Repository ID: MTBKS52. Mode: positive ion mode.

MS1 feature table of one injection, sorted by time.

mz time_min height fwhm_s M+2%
852.258 4.94 3.3e1 3 -
112.016 4.94 1.4e1 4 -
175.151 4.95 5.7e1 4 -
111.021 4.95 3.2e1 10 -
111.990 4.95 1.4e1 4 -
225.075 4.96 5.7e1 2 -
321.068 4.96 3.7e1 4 -
706.326 4.96 1.8e1 5 -
424.206 4.97 3.9e1 3 -
495.130 4.98 5.7e1 4 -
394.208 4.98 1.7e1 4 -
672.188 5.01 6.1e1 3 -
700.188 5.01 5.8e1 2 -
976.309 5.01 3.7e1 3 -
510.229 5.03 5.4e1 3 -
1137.637 5.03 2.6e1 3 -
642.187 5.04 7.2e1 4 -
677.159 5.05 2.5e1 4 -
409.167 5.05 1.8e1 3 -
331.083 5.07 5.9e1 5 -
656.200 5.07 5.4e1 3 -
565.158 5.07 3.1e1 4 -
659.289 5.07 2.2e1 5 -
589.183 5.08 5.1e1 3 -
186.964 5.08 2.2e1 4 -
158.007 5.10 2.7e1 5 -
442.228 5.12 6.7e1 4 -
289.098 5.12 3.6e1 3 -
425.195 5.12 3.6e1 5 -
186.958 5.12 2.8e1 5 -
111.982 5.12 1.9e1 6 -
757.210 5.12 1.8e1 4 -
627.191 5.12 5.8e1 3 -
838.735 5.12 4.9e1 4 -
378.243 5.12 2.4e1 3 -
596.158 5.13 3.8e1 6 -
945.576 5.13 3.5e1 5 -
839.070 5.13 2.8e1 4 -
177.056 5.13 2.5e1 3 -
569.187 5.14 6.9e1 4 -
596.165 5.14 4.1e1 5 -
594.273 5.15 3.2e1 5 -
817.208 5.15 1.5e1 4 -
553.248 5.16 7.0e1 8 -
209.148 5.17 1.9e1 4 -
191.147 5.18 2.5e1 3 -
610.293 5.18 2.4e1 3 -
112.016 5.18 1.9e1 17 -
158.002 5.18 2.3e1 6 -
315.230 5.20 5.5e1 3 -
607.157 5.20 4.1e1 4 -
338.176 5.21 2.1e1 4 -
115.963 5.22 1.5e1 7 -
171.990 5.22 1.4e1 4 -
786.226 5.23 2.7e1 5 -
110.020 5.23 1.4e1 4 -
350.163 5.23 2.4e1 2 -
401.158 5.24 5.1e1 5 -
371.204 5.24 3.3e1 3 -
263.974 5.25 3.0e1 3 -
158.005 5.25 2.9e1 10 -
769.165 5.26 5.8e1 3 -
775.738 5.26 3.4e1 4 -
130.007 5.26 1.2e1 5 -
891.184 5.27 6.3e1 2 -
537.247 5.27 4.1e1 6 -
538.245 5.28 2.6e1 5 -
524.254 5.28 2.1e1 5 -
163.041 5.29 1.8e1 3 -
875.153 5.29 1.6e1 4 -
747.261 5.29 1.6e1 6 -
588.082 5.31 6.1e1 5 -
523.255 5.31 3.5e1 3 -
831.181 5.31 3.3e1 4 -
1010.199 5.31 3.1e1 4 -
593.059 5.31 2.0e1 4 -
1001.233 5.31 1.4e1 5 -
1530.290 5.32 5.8e1 4 -
525.124 5.32 4.9e1 5 -
469.047 5.32 4.5e1 7 -
509.138 5.32 2.9e1 4 -
999.238 5.34 4.6e1 4 -
845.214 5.34 6.3e1 4 -
515.150 5.34 5.8e1 3 -
771.215 5.35 4.3e1 8 -
969.207 5.35 1.4e1 4 -
837.783 5.38 2.9e1 4 -
141.961 5.40 3.7e1 8 -
837.594 5.40 2.0e1 3 -
111.984 5.40 1.8e1 7 -
565.149 5.40 1.6e1 4 -
111.020 5.41 4.6e1 38 -
811.196 5.41 1.6e1 2 -
818.242 5.41 1.3e1 5 -
130.966 5.43 6.0e1 10 -
130.012 5.43 1.5e1 4 -
186.959 5.44 2.8e1 6 -
520.229 5.44 1.6e1 7 -
741.213 5.45 2.9e1 6 -
371.135 5.47 2.9e1 2 -
127.041 5.47 1.8e1 3 -
491.122 5.49 4.9e1 7 -
175.148 5.50 5.9e1 4 -
392.255 5.50 3.8e1 3 -
509.140 5.50 2.7e1 3 -
829.212 5.52 3.1e1 4 -
182.973 5.52 1.5e1 3 -
671.202 5.54 5.8e1 3 -
186.955 5.54 2.9e1 8 -
714.194 5.55 6.2e1 4 -
130.966 5.55 5.0e1 5 -
514.149 5.55 4.3e1 4 -
987.475 5.55 2.2e1 3 -
641.182 5.55 2.1e1 7 -
987.694 5.55 1.5e1 6 -
964.275 5.55 1.5e1 4 -
463.210 5.56 4.6e1 7 -
736.216 5.56 4.1e1 4 -
672.195 5.56 2.5e1 3 -
177.053 5.56 2.3e1 4 -
822.892 5.56 2.2e1 5 -
776.187 5.56 1.9e1 3 -
565.172 5.56 1.3e1 5 -
715.187 5.56 6.4e1 3 -
762.213 5.56 3.1e1 4 -
737.228 5.56 2.5e1 4 -
127.040 5.57 3.6e1 4 -
592.211 5.57 2.7e1 3 -
317.250 5.58 6.2e1 4 -
111.983 5.58 1.9e1 3 -
225.042 5.59 1.5e1 3 -
431.161 5.60 1.3e1 3 -
130.968 5.61 4.8e1 9 -
111.081 5.61 2.9e1 2 -
139.075 5.61 2.7e1 3 -
401.155 5.63 2.7e1 2 -
660.204 5.64 7.2e1 3 -
113.965 5.64 5.0e1 23 -
468.244 5.64 2.7e1 4 -
545.266 5.65 1.5e1 4 -
158.004 5.67 2.2e1 7 -
209.082 5.67 1.8e1 5 -
766.285 5.68 3.1e1 3 -
419.147 5.69 3.5e1 3 -
141.963 5.70 3.7e1 14 -
112.015 5.70 2.2e1 10 -
789.233 5.70 2.0e1 4 -
405.121 5.71 4.8e1 2 -
110.018 5.71 1.5e1 3 -
739.191 5.72 6.0e1 4 -
130.970 5.72 5.3e1 5 -
141.959 5.72 3.6e1 8 -
515.249 5.72 5.6e1 4 -
768.307 5.73 2.5e1 3 -
773.241 5.74 6.0e1 6 -
769.181 5.74 3.2e1 4 -
659.165 5.80 1.9e1 6 -
271.188 5.81 3.4e1 3 -
186.960 5.81 2.9e1 5 -
128.949 5.83 3.2e1 4 -
873.554 5.84 2.0e1 4 -
559.171 5.84 5.2e1 3 -
1294.055 5.85 4.9e1 4 -
719.214 5.86 5.6e1 4 -
754.257 5.86 4.3e1 4 -
1124.928 5.87 4.5e1 4 -
141.960 5.87 4.4e1 17 -
1054.839 5.87 3.1e1 4 -
1547.957 5.88 4.0e1 5 -
1321.288 5.90 2.8e1 5 -
775.207 5.91 5.2e1 3 -
112.016 5.91 1.9e1 7 -
121.029 5.92 5.2e1 4 -
237.957 5.93 7.2e1 4 -
527.154 5.94 3.3e1 4 -
322.199 5.94 3.2e1 4 -
689.205 5.95 4.8e1 4 -
111.019 5.97 5.2e1 39 -
1504.540 6.00 1.8e1 5 -
130.967 6.02 5.6e1 15 -
158.003 6.02 2.6e1 11 -
1494.149 6.03 4.1e1 2 -
422.228 6.03 3.6e1 5 -
128.950 6.04 4.2e1 2 -
1500.390 6.05 2.5e1 3 -
1478.608 6.06 1.8e1 4 -
700.185 6.07 6.3e1 4 -
469.109 6.08 6.9e1 4 -
631.159 6.08 3.7e1 4 -
1123.400 6.10 2.2e1 5 -
493.142 6.10 1.8e1 4 -
331.083 6.11 5.1e1 3 -
110.019 6.11 1.7e1 4 -
671.196 6.11 5.7e1 5 -
115.965 6.11 1.7e1 3 -
527.151 6.12 2.5e1 8 -
867.275 6.12 1.3e1 3 -
629.134 6.14 5.3e1 4 -
141.958 6.17 3.5e1 5 -
186.956 6.17 3.9e1 8 -
141.961 6.18 4.4e1 6 -
1310.319 6.19 2.6e1 3 -
1462.103 6.20 1.5e1 4 -
169.979 6.20 1.4e1 4 -
115.966 6.20 1.3e1 10 -
186.959 6.21 3.6e1 17 -
130.008 6.21 1.6e1 8 -
479.135 6.22 1.7e1 4 -
177.057 6.22 1.5e1 4 -
442.259 6.23 2.0e1 4 -
855.334 6.24 2.5e1 3 -
102.017 6.24 1.9e1 7 -
110.018 6.24 1.5e1 6 -
643.169 6.26 2.4e1 4 -
1460.607 6.26 1.7e1 4 -
154.992 6.26 1.5e1 6 -
158.003 6.28 2.6e1 5 -
761.206 6.28 1.6e1 5 -
161.134 6.30 5.8e1 2 -
331.085 6.30 3.2e1 6 -
111.983 6.30 2.0e1 4 -
415.175 6.31 5.5e1 4 -
186.956 6.31 4.2e1 6 -
141.961 6.31 3.4e1 4 -
394.245 6.32 3.4e1 4 -
180.151 6.32 2.0e1 5 -
301.252 6.33 4.8e1 8 -
690.209 6.33 4.7e1 6 -
422.273 6.33 2.8e1 3 -
209.159 6.33 2.6e1 4 -
161.131 6.33 7.0e1 4 -
807.342 6.33 4.4e1 3 -
215.168 6.34 4.1e1 4 -
197.156 6.35 6.5e1 5 -
463.301 6.35 1.9e1 3 -
437.289 6.36 2.0e1 4 -
302.257 6.36 1.3e1 3 -
669.183 6.37 5.7e1 4 -
283.240 6.37 2.6e1 4 -
1173.485 6.37 1.6e1 4 -
478.156 6.38 2.0e1 4 -
115.967 6.38 1.3e1 4 -
344.207 6.38 2.5e1 5 -
418.086 6.38 2.4e1 2 -
169.977 6.38 1.3e1 6 -
299.237 6.39 2.3e1 4 -
521.285 6.39 2.0e1 3 -
457.111 6.40 4.2e1 6 -
141.958 6.41 3.7e1 9 -
442.264 6.41 3.1e1 2 -
656.110 6.41 1.7e1 4 -
600.331 6.42 3.7e1 6 -
824.288 6.43 6.0e1 4 -
810.279 6.43 5.3e1 6 -
128.952 6.43 5.1e1 12 -
806.691 6.43 2.9e1 5 -
417.079 6.43 2.5e1 5 -
1378.501 6.43 1.5e1 5 -
817.189 6.44 6.9e1 6 -
832.153 6.44 4.3e1 5 -
1539.446 6.44 4.1e1 3 -
743.211 6.44 3.3e1 6 -
804.198 6.44 2.5e1 5 -
879.148 6.44 2.1e1 6 -
177.058 6.44 4.4e1 4 -
1579.442 6.44 4.2e1 3 -
833.168 6.44 3.8e1 5 -
1574.493 6.44 3.4e1 5 -
760.204 6.44 3.2e1 5 -
805.219 6.44 1.9e1 7 -
555.141 6.44 1.6e1 4 -
765.221 6.45 2.3e1 6 -
749.227 6.45 2.1e1 5 -
111.982 6.49 2.5e1 7 -
158.004 6.49 2.6e1 9 -
729.201 6.50 6.0e1 8 -
166.086 6.50 3.3e1 3 -
111.986 6.51 2.3e1 7 -
699.191 6.51 1.7e1 3 -
100.508 6.51 1.6e1 13 -
331.074 6.51 1.4e1 6 -
331.081 6.52 1.6e1 5 -
761.237 6.53 3.0e1 2 -
113.965 6.54 6.3e1 83 -
115.963 6.54 1.6e1 4 -
100.506 6.57 1.3e1 4 -
253.146 6.59 2.2e1 5 -
779.223 6.59 1.7e1 6 -
139.983 6.61 1.4e1 3 -
154.995 6.62 1.4e1 5 -
110.019 6.63 2.3e1 26 -
531.285 6.64 1.9e1 5 -
171.994 6.64 1.3e1 4 -
315.228 6.66 5.6e1 5 -
711.341 6.66 1.9e1 3 -
549.300 6.66 6.9e1 8 -
158.002 6.66 3.1e1 5 -
801.278 6.66 3.0e1 4 -
301.259 6.66 2.5e1 4 -
769.332 6.66 1.6e1 4 -
800.290 6.67 4.5e1 9 -
764.397 6.67 2.9e1 7 -
139.986 6.71 1.5e1 6 -
114.971 6.71 1.4e1 4 -
156.969 6.71 1.3e1 10 -
130.010 6.71 1.5e1 6 -
158.005 6.72 2.4e1 5 -
141.963 6.73 4.7e1 14 -
145.931 6.76 1.4e1 6 -
112.017 6.77 3.4e1 21 -
102.014 6.77 1.4e1 16 -
1478.893 6.78 1.3e1 6 -
154.995 6.79 1.6e1 5 -
158.003 6.80 2.8e1 20 -
111.985 6.81 2.2e1 17 -
130.014 6.81 1.7e1 5 -
186.958 6.82 4.8e1 19 -
110.021 6.85 1.9e1 6 -
130.968 6.86 6.9e1 68 -
1801.936 6.87 1.3e1 4 -
186.956 6.88 3.9e1 4 -
159.964 6.92 1.8e1 9 -
1478.462 6.93 1.9e1 3 -
115.962 6.93 1.4e1 5 -
112.962 6.93 1.4e1 4 -
128.953 6.94 5.9e1 41 -
186.959 6.95 4.2e1 6 -
100.508 6.97 1.6e1 7 -
557.172 6.98 2.7e1 5 -
171.994 6.98 1.6e1 12 -
141.960 6.99 4.4e1 5 -
601.327 7.04 2.5e1 7 -
130.013 7.05 1.6e1 4 -
714.070 7.05 1.4e1 4 -
497.140 7.07 4.4e1 4 -
557.162 7.07 3.4e1 5 -
374.290 7.10 5.6e1 3 -
621.436 7.10 5.1e1 6 -
713.201 7.10 4.6e1 5 -
497.145 7.10 4.3e1 5 -
382.159 7.10 2.5e1 4 -
680.434 7.11 3.4e1 7 -
1091.503 7.11 2.5e1 4 -
719.384 7.11 2.1e1 5 -
361.275 7.11 1.7e1 6 -
1094.534 7.12 2.8e1 2 -
692.348 7.12 2.5e1 3 -
1543.999 7.12 1.5e1 4 -
362.141 7.13 1.4e1 6 -
267.070 7.14 4.2e1 11 -
330.071 7.14 3.0e1 9 -
365.142 7.15 6.2e1 4 -
387.154 7.15 3.3e1 3 -
171.109 7.15 2.4e1 4 -
706.371 7.15 2.0e1 4 -
196.143 7.15 4.4e1 5 -
709.385 7.15 3.4e1 3 -
141.958 7.15 2.7e1 4 -
528.159 7.16 6.9e1 9 -
497.134 7.16 2.5e1 4 -
328.246 7.16 1.5e1 7 -
125.097 7.16 1.5e1 3 -
374.295 7.17 6.3e1 7 -
277.208 7.17 4.5e1 5 -
1050.096 7.17 1.3e1 3 -
585.413 7.18 4.2e1 6 -
387.141 7.18 3.9e1 3 -
111.985 7.18 1.9e1 5 -
121.104 7.18 1.8e1 10 -
177.128 7.19 6.9e1 7 -
159.116 7.19 6.8e1 5 -
307.090 7.19 6.3e1 11 -
346.259 7.19 5.3e1 7 -
223.135 7.19 2.3e1 8 -
1039.579 7.19 1.6e1 4 -
375.289 7.19 1.4e1 5 -
692.352 7.20 4.4e1 4 -
424.147 7.20 2.9e1 4 -
283.116 7.20 1.6e1 5 -
425.180 7.21 3.9e1 6 -
1094.510 7.21 2.8e1 4 -
151.117 7.21 2.3e1 4 -
159.119 7.21 6.2e1 11 -
708.361 7.21 6.1e1 7 -
311.225 7.21 6.1e1 7 -
709.368 7.21 5.5e1 5 -
1091.498 7.21 4.5e1 5 -
695.391 7.21 3.5e1 5 -
171.105 7.21 2.3e1 4 -
649.210 7.21 1.9e1 4 -
311.220 7.22 6.0e1 11 -
374.288 7.22 5.5e1 7 -
133.104 7.22 4.6e1 3 -
706.366 7.22 3.7e1 3 -
295.223 7.22 3.4e1 3 -
265.219 7.22 2.6e1 7 -
1478.767 7.22 2.2e1 4 -
107.090 7.22 2.0e1 4 -
236.180 7.22 1.3e1 6 -
235.170 7.23 6.9e1 11 -
